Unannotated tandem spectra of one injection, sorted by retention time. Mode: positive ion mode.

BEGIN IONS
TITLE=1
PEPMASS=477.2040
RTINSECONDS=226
199.0720 13
211.0711 21
213.0861 10
223.0714 30
225.0871 10
237.0861 38
238.0906 11
251.1019 17
261.1222 15
265.1375 9
279.1335 100
280.1364 22
297.1431 86
298.1475 19
END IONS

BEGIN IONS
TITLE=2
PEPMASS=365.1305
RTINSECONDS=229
105.0314 16
121.1010 10
165.0862 12
167.0652 12
215.0185 15
233.1085 10
247.0845 11
251.1207 100
265.1355 11
285.0610 14
293.1312 14
349.1904 53
363.1692 21
365.1316 73
END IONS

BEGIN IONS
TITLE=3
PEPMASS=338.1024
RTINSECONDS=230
99.0448 26
130.0623 34
133.0996 29
137.0594 38
167.1040 30
179.1037 29
197.0115 32
215.0186 55
221.0743 83
318.1737 27
321.2096 28
335.1719 26
336.1831 75
338.1023 100
END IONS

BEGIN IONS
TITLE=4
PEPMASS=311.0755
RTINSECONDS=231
92.0485 18
105.0322 6
108.0426 31
149.0574 9
154.0588 9
155.0658 9
156.0087 44
156.0742 100
157.0764 8
173.0553 8
218.0196 8
230.0759 4
245.0987 14
311.0760 23
END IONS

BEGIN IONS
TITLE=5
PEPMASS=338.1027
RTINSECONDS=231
105.0332 34
149.0595 18
160.9879 30
179.0014 33
197.0099 57
215.0221 100
221.0715 51
267.0493 24
285.0609 37
319.1960 22
321.2132 19
335.1764 24
336.1834 58
338.1029 77
END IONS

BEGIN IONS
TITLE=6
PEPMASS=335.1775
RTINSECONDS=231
105.0317 21
106.0354 8
149.0569 60
150.0603 40
160.9875 5
178.9985 8
191.0555 6
197.0093 17
209.0652 7
215.0180 21
285.0588 10
333.0584 14
333.1664 5
335.1778 100
END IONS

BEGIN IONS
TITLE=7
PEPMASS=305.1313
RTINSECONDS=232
105.0302 8
122.0567 7
135.0802 7
149.0940 8
156.0074 8
156.0740 13
160.9877 8
165.0894 10
178.9988 19
197.0092 32
209.0677 10
215.0199 46
288.1933 7
305.1304 100
END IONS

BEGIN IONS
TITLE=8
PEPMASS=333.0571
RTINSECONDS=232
105.0321 25
106.0359 2
125.0579 1
145.0988 1
149.0571 100
150.0604 10
151.0675 2
179.0013 2
197.0085 3
215.0195 4
285.0627 1
331.1461 1
331.1997 1
333.0573 5
END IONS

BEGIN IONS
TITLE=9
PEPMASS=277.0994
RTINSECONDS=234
105.0672 10
107.0477 8
117.0678 8
119.0858 7
120.0784 8
129.0682 8
131.0793 8
160.1078 10
211.0726 20
214.1527 8
225.0857 17
232.1672 19
237.0854 11
277.0986 100
END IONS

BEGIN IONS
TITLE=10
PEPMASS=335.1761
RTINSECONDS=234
105.0318 15
106.0350 8
149.0568 33
150.0601 22
151.0626 3
160.9858 3
178.9989 2
181.0447 4
197.0106 5
215.0173 9
285.0600 2
333.0538 3
333.1585 6
335.1767 100
END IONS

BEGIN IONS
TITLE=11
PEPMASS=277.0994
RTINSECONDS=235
98.9733 8
123.0793 7
124.0860 8
135.0774 8
135.1138 6
160.1026 7
162.0898 11
176.1049 6
177.0049 5
177.1104 12
209.0593 6
215.0175 6
217.0741 6
277.0994 100
END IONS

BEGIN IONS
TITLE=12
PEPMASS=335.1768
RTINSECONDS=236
105.0314 29
106.0349 6
133.0999 3
149.0571 63
150.0611 43
151.0614 3
178.9955 3
181.0474 3
197.0083 8
215.0181 6
249.1440 2
285.0577 2
333.1634 5
335.1764 100
END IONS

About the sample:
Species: Homo sapiens
Mass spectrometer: maXis
Preparation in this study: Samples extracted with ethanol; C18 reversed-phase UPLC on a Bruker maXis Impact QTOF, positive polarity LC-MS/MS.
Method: C18 RP-UPLC maXis Impact positive mode
Clinical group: healthy late preterm infant
Material: oral cavity swab
Keywords: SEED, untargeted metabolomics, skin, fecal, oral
